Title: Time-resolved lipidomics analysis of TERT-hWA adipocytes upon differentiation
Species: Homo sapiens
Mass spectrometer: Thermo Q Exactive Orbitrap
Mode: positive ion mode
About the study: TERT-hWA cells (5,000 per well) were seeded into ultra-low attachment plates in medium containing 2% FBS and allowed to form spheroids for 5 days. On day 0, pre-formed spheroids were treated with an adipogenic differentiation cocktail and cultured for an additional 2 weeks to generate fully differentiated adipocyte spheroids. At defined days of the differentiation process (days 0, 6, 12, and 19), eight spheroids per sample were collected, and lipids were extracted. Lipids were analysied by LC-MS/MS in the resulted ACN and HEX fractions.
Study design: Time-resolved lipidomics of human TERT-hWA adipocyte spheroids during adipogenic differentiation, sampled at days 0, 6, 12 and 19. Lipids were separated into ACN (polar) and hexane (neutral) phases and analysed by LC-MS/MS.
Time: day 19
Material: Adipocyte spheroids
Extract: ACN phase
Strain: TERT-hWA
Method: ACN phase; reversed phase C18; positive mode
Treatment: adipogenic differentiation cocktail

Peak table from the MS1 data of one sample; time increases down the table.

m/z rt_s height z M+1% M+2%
253.2163 684 4.9e4 - - -
976.4990 684 4.5e4 - - -
443.3348 684 4.2e4 - - -
830.4904 687 1.8e5 1 50 -
898.4783 687 1.1e5 - - -
832.5840 687 8.4e4 - - -
966.4672 687 8.0e4 - - -
779.0816 687 7.9e4 - - -
858.5990 687 6.0e4 - - -
824.5352 687 5.2e4 - - -
324.2749 687 5.1e4 - - -
316.1757 687 4.0e4 - - -
336.2384 687 4.0e4 - - -
795.5734 689 6.4e4 - - -
299.2585 689 4.5e4 - - -
689.5324 692 1.2e5 - - -
812.5182 692 1.1e5 - - -
692.5220 692 7.3e4 - - -
794.5692 692 7.0e4 - - -
385.1540 692 4.2e4 - - -
452.3376 692 4.0e4 - - -
603.4594 692 3.8e4 - - -
271.2270 692 3.7e4 - - -
342.3006 695 3.8e4 - - -
480.1587 695 3.7e4 - - -
359.2544 697 5.1e4 - - -
316.2486 697 4.0e4 - - -
738.6244 700 8.0e4 - - -
360.3113 700 4.6e4 - - -
513.3719 700 4.4e4 - - -
752.5606 703 1.6e5 1 40 -
312.2530 708 4.4e4 - - -
640.8350 711 5.7e4 - - -
350.2179 711 5.1e4 - - -
568.5788 713 1.8e5 1 41 -
596.6106 713 8.2e4 - - -
949.7954 713 7.6e4 1 60 -
748.5861 713 7.0e4 - - -
286.2745 713 3.8e4 - - -
1096.0474 716 1.7e5 1 79 -
708.8213 719 4.9e4 - - -
712.2352 722 1.8e5 1 72 -
750.5383 722 1.3e5 1 48 -
532.5313 722 9.4e4 - - -
290.8669 722 8.7e4 - - -
800.6171 722 6.5e4 - - -
268.1547 722 6.4e4 - - -
303.2897 722 4.5e4 - - -
630.8061 722 4.0e4 - - -
328.2485 722 3.8e4 - - -
772.5236 724 8.7e4 - - -
574.5188 724 5.6e4 - - -
325.1997 724 5.3e4 - - -
402.3584 724 5.3e4 - - -
276.1811 724 4.5e4 - - -
326.2691 724 3.8e4 - - -
631.4708 727 1.1e5 - - -
343.1735 727 3.9e4 - - -
390.2494 727 3.6e4 - - -
258.2069 730 4.6e4 - - -
265.1802 730 4.1e4 - - -
336.2386 730 4.0e4 - - -
283.1757 730 3.5e4 - - -
752.5603 732 1.4e5 1 52 -
549.4886 732 9.2e4 - - -
612.5578 732 7.8e4 - - -
474.4891 732 6.1e4 - - -
882.4835 732 5.7e4 - - -
328.3214 732 4.9e4 - - -
563.4660 735 1.6e5 - - -
814.4967 735 1.1e5 - - -
326.2544 735 3.6e4 - - -
322.2958 735 3.5e4 - - -
724.4910 738 1.0e5 - - -
766.5748 738 6.3e4 - - -
281.1366 738 3.8e4 - - -
641.5130 740 1.5e5 1 43 -
636.5578 740 1.2e5 - - -
747.1699 740 1.0e5 3 114 -
748.1683 740 4.8e4 - - -
297.1687 740 4.0e4 - - -
415.1862 743 4.6e4 - - -
297.1315 743 3.6e4 - - -
772.6222 746 1.5e5 1 45 -
838.6340 746 5.4e4 - - -
346.0324 746 3.5e4 - - -
796.5859 748 5.4e4 - - -
630.8059 748 4.9e4 - - -
257.0999 748 3.7e4 - - -
360.2376 748 3.5e4 - - -
768.5893 751 4.5e4 - - -
672.5273 751 3.1e4 - - -
770.5704 754 1.2e5 1 52 -
717.5636 754 4.5e4 - - -
286.2745 754 4.3e4 - - -
300.2540 754 4.0e4 - - -
820.7794 757 4.3e4 - - -
635.8804 757 3.8e4 - - -
406.3299 757 3.8e4 - - -
673.4819 759 1.7e5 1 38 -
680.5837 759 1.5e5 - - -
814.6328 762 1.5e5 1 46 -
786.6572 762 8.0e4 - - -
720.5911 764 9.0e4 - - -
295.1157 767 4.4e4 - - -
277.1423 767 4.0e4 - - -
647.4660 770 1.3e5 1 40 -
654.5674 770 1.1e5 1 42 -
260.1942 773 3.4e4 - - -
721.5957 773 3.4e4 - - -
768.5531 775 8.7e4 - - -
717.5641 775 4.5e4 - - -
494.8305 778 6.9e4 - - -
488.5046 781 6.6e4 - - -
470.8128 781 4.3e4 - - -
538.8010 781 3.5e4 - - -
320.2438 781 3.5e4 - - -
342.3007 784 4.3e4 - - -
765.5791 786 4.1e4 - - -
420.9686 786 3.9e4 - - -
419.3525 789 1.4e5 - - -
759.6388 789 1.3e5 1 50 -
943.7375 789 9.7e4 1 80 -
492.4420 789 6.8e4 - - -
393.2884 789 6.3e4 - - -
355.2814 789 4.2e4 - - -
399.2505 789 4.2e4 - - -
468.8157 789 4.0e4 - - -
495.8343 789 4.0e4 - - -
327.3820 789 3.7e4 - - -
252.1811 789 3.6e4 - - -
590.5521 792 8.4e4 - - -
572.8480 792 7.4e4 - - -
562.8185 792 6.0e4 - - -
479.3944 792 4.2e4 - - -
682.4886 792 4.0e4 - - -
845.8015 792 3.6e4 - - -
786.2540 794 1.3e5 - - -
708.8208 794 4.9e4 - - -
326.2689 794 4.6e4 - - -
276.8788 794 4.3e4 - - -
300.2538 794 3.9e4 - - -
319.2847 794 3.6e4 - - -
283.1754 794 3.5e4 - - -
754.5765 797 6.7e4 - - -
536.8042 797 3.7e4 - - -
271.2272 797 3.7e4 - - -
265.1427 797 3.5e4 - - -
698.7928 800 4.3e4 - - -
536.8788 800 4.1e4 - - -
367.1733 800 3.9e4 - - -
332.0059 800 3.5e4 - - -
756.5909 802 7.9e4 - - -
260.1941 802 3.7e4 - - -
799.6704 805 9.4e4 1 62 -
489.8770 805 3.6e4 - - -
652.6729 810 1.3e5 1 60 -
659.5008 810 9.8e4 - - -
624.6416 810 6.0e4 - - -
420.2604 810 4.7e4 - - -
276.1810 810 4.1e4 - - -
309.2839 810 3.8e4 - - -
339.2885 810 3.7e4 - - -
626.2154 810 3.7e4 - - -
596.6100 813 1.0e5 - - -
639.6600 813 4.9e4 - - -
665.4617 813 3.6e4 - - -
819.1904 816 1.7e5 1 72 37
633.4865 818 8.9e4 - - -
389.3466 818 4.1e4 - - -
1032.7743 818 4.0e4 - - -
752.5580 821 6.7e4 - - -
476.9059 821 4.3e4 - - -
326.2690 824 4.5e4 - - -
381.3414 826 4.1e4 - - -
408.9184 829 4.7e4 - - -
330.2642 829 4.4e4 - - -
271.2272 829 4.1e4 - - -
427.2464 829 4.0e4 - - -
330.1705 829 3.8e4 - - -
726.2874 832 1.7e5 1 74 56
802.6337 832 4.5e4 - - -
283.1906 834 5.0e4 - - -
336.2385 834 3.8e4 - - -
278.2695 837 4.7e4 - - -
456.2306 840 5.5e4 - - -
296.2437 840 4.2e4 - - -
316.1756 840 4.2e4 - - -
295.9429 840 3.9e4 - - -
680.5837 842 1.8e5 1 49 -
685.5383 842 1.7e5 1 36 -
810.6829 845 9.7e4 - - -
832.6654 845 9.3e4 - - -
373.1397 845 4.0e4 - - -
772.6220 848 8.6e4 - - -
792.6726 848 8.3e4 - - -
797.6280 848 7.8e4 1 54 -
468.8909 848 5.8e4 - - -
397.1841 848 4.4e4 - - -
283.1756 848 4.2e4 - - -
341.1945 848 4.1e4 - - -
377.3269 850 4.4e4 - - -
470.8128 850 4.1e4 - - -
375.2147 850 3.7e4 - - -
330.1704 850 3.7e4 - - -
319.2847 850 3.6e4 - - -
672.5270 850 3.6e4 - - -
835.6678 853 1.1e5 1 59 -
300.1810 853 4.8e4 - - -
381.1891 853 4.7e4 - - -
830.8091 853 4.5e4 - - -
277.1781 853 3.3e4 - - -
538.8007 856 3.6e4 - - -
257.0999 858 4.3e4 - - -
604.8680 858 3.6e4 - - -
816.6499 864 4.5e4 - - -
476.9054 864 4.5e4 - - -
326.2543 864 4.3e4 - - -
765.5790 864 3.9e4 - - -
286.2745 864 3.7e4 - - -
366.2644 866 3.8e4 - - -
338.2693 866 3.7e4 - - -
360.3115 866 3.2e4 - - -
702.4138 869 5.3e4 - - -
806.6499 872 8.5e4 - - -
582.8635 872 4.7e4 - - -
352.9838 872 3.9e4 - - -
322.2956 872 3.8e4 - - -
373.1398 872 3.7e4 - - -
273.1391 874 3.6e4 - - -
278.1318 880 3.6e4 - - -
544.8933 882 3.9e4 - - -
346.0323 885 3.8e4 - - -
390.2493 885 3.7e4 - - -
330.1703 885 3.7e4 - - -
276.1196 888 3.7e4 - - -
630.8057 890 3.9e4 - - -
462.1474 893 6.1e4 - - -
809.6516 893 4.5e4 - - -
312.2530 893 3.9e4 - - -
338.2691 896 3.9e4 - - -
845.8004 896 3.7e4 - - -
277.1780 896 3.6e4 - - -
800.3061 901 8.9e4 - - -
694.7198 901 7.3e4 - - -
640.5887 901 6.9e4 - - -
271.2273 901 4.3e4 - - -
954.7564 901 4.0e4 - - -
803.5445 901 3.9e4 - - -
645.5439 904 8.3e4 - - -
631.5550 904 6.1e4 - - -
708.8196 904 4.8e4 - - -
582.8637 904 4.3e4 - - -
278.1318 904 4.2e4 - - -
319.2848 904 4.0e4 - - -
284.1861 906 4.0e4 - - -
420.9687 906 4.0e4 - - -
708.6147 909 5.2e4 - - -
260.1941 909 4.5e4 - - -
309.2838 909 4.0e4 - - -
619.5282 912 8.5e4 - - -
271.0332 912 7.3e4 - - -
285.2428 912 4.3e4 - - -
704.5319 914 1.1e5 - - -
389.3465 914 4.4e4 - - -
393.2876 914 3.7e4 - - -
274.1714 925 4.4e4 - - -
802.6901 928 4.9e4 - - -
276.1810 928 4.5e4 - - -
397.1842 928 4.4e4 - - -
383.1690 928 4.2e4 - - -
710.6305 931 1.4e5 1 63 -
258.2069 931 4.5e4 - - -
295.9428 931 3.5e4 - - -
431.2387 933 4.8e4 - - -
954.7577 933 4.3e4 - - -
309.2839 933 4.1e4 - - -
562.8186 933 3.6e4 - - -
801.6860 936 7.4e4 - - -
300.2538 936 4.4e4 - - -
273.1391 936 3.6e4 - - -
480.1585 939 5.3e4 - - -
402.8250 939 4.2e4 - - -
479.3943 939 3.7e4 - - -
328.3214 939 3.2e4 - - -
257.1000 941 4.4e4 - - -
286.2745 941 4.2e4 - - -
845.8012 941 3.4e4 - - -
304.2124 944 4.6e4 - - -
489.8769 944 3.9e4 - - -
373.1396 944 3.7e4 - - -
285.1690 944 3.7e4 - - -
834.6811 947 1.5e5 - - -
812.6985 947 1.4e5 - - -
538.8006 947 4.3e4 - - -
470.8128 947 3.9e4 - - -
278.2694 949 5.2e4 - - -
255.1214 949 4.5e4 - - -
310.2007 952 4.1e4 - - -
601.4725 952 3.7e4 - - -
327.3820 955 4.3e4 - - -
672.5262 955 4.3e4 - - -
399.2003 955 4.0e4 - - -
300.1811 960 4.7e4 - - -
328.3215 960 4.2e4 - - -
547.4731 960 4.2e4 - - -
427.8473 960 4.0e4 - - -
869.7216 963 5.7e4 - - -
843.7056 965 9.6e4 - - -
421.8891 968 5.2e4 - - -
417.3778 968 4.1e4 - - -
837.6833 971 5.9e4 - - -
342.3007 973 3.6e4 - - -
326.2544 979 4.2e4 - - -
283.9733 979 3.8e4 - - -
309.2838 981 4.6e4 - - -
703.8676 981 3.9e4 - - -
289.1415 981 3.8e4 - - -
337.1625 981 3.8e4 - - -
315.1498 981 3.4e4 - - -
393.2880 984 4.3e4 - - -
344.0352 984 3.8e4 - - -
606.7880 984 3.8e4 - - -
888.7666 987 4.3e4 - - -
336.2384 987 3.9e4 - - -
715.5858 990 1.8e5 1 42 -
731.5599 990 4.9e4 - - -
625.8500 992 4.5e4 - - -
341.1946 992 4.5e4 - - -
389.3465 992 4.5e4 - - -
321.2057 992 3.9e4 - - -
736.6460 995 9.1e4 - - -
647.5594 995 7.7e4 - - -
741.6015 995 6.7e4 - - -
448.2915 995 5.1e4 - - -
420.2602 995 4.7e4 - - -
330.2641 995 4.0e4 - - -
283.1756 1000 4.0e4 - - -
628.1944 1000 4.0e4 - - -
684.6149 1003 7.9e4 - - -
468.8158 1003 4.6e4 - - -
563.8223 1005 3.4e4 - - -
455.3142 1008 5.4e4 - - -
328.2486 1008 4.1e4 - - -
777.8136 1011 6.4e4 - - -
399.2502 1011 4.8e4 - - -
688.2010 1011 3.9e4 - - -
489.8767 1011 3.9e4 - - -
604.7907 1011 3.9e4 - - -
665.4618 1011 3.6e4 - - -
803.5445 1013 4.8e4 - - -
330.1702 1013 4.4e4 - - -
359.2544 1013 4.2e4 - - -
470.2466 1013 3.9e4 - - -
920.3131 1016 1.1e5 1 92 76
301.1637 1016 3.4e4 - - -
279.1804 1019 4.2e4 - - -
336.2384 1019 3.8e4 - - -
318.1188 1019 3.7e4 - - -
289.1778 1019 3.6e4 - - -
375.2145 1021 4.9e4 - - -
479.3943 1021 4.3e4 - - -
368.4256 1024 4.5e4 - - -
285.1692 1027 4.3e4 - - -
1054.2989 1030 1.7e5 1 100 83
351.1783 1030 4.6e4 - - -
273.1390 1030 4.3e4 - - -
286.2744 1030 3.7e4 - - -
283.9734 1030 3.6e4 - - -
402.3584 1032 4.8e4 - - -
319.2846 1032 4.4e4 - - -
613.1841 1035 4.5e4 - - -
672.5263 1035 4.3e4 - - -
790.6934 1038 1.9e5 1 49 -
795.6487 1038 1.7e5 1 56 -
536.8789 1038 4.5e4 - - -
400.8282 1040 5.4e4 - - -
277.1780 1040 4.3e4 - - -
432.9193 1043 4.1e4 - - -
393.2878 1046 4.7e4 - - -
384.3476 1046 4.3e4 - - -
448.3507 1046 4.3e4 - - -
381.3413 1046 4.1e4 - - -
265.1051 1046 4.1e4 - - -
688.5215 1046 3.8e4 - - -
764.6776 1048 1.2e5 1 52 -
769.6330 1048 1.1e5 1 54 -
738.6620 1048 8.1e4 - - -
743.6173 1048 8.1e4 - - -
276.2175 1048 4.7e4 - - -
285.2427 1048 4.2e4 - - -
407.2802 1048 4.1e4 - - -
555.1777 1051 3.8e4 - - -
322.2957 1054 4.0e4 - - -
954.7566 1054 3.9e4 - - -
284.1861 1054 3.9e4 - - -
346.0321 1054 3.8e4 - - -
258.2069 1056 5.3e4 - - -
300.2539 1056 5.2e4 - - -
289.1776 1056 4.5e4 - - -
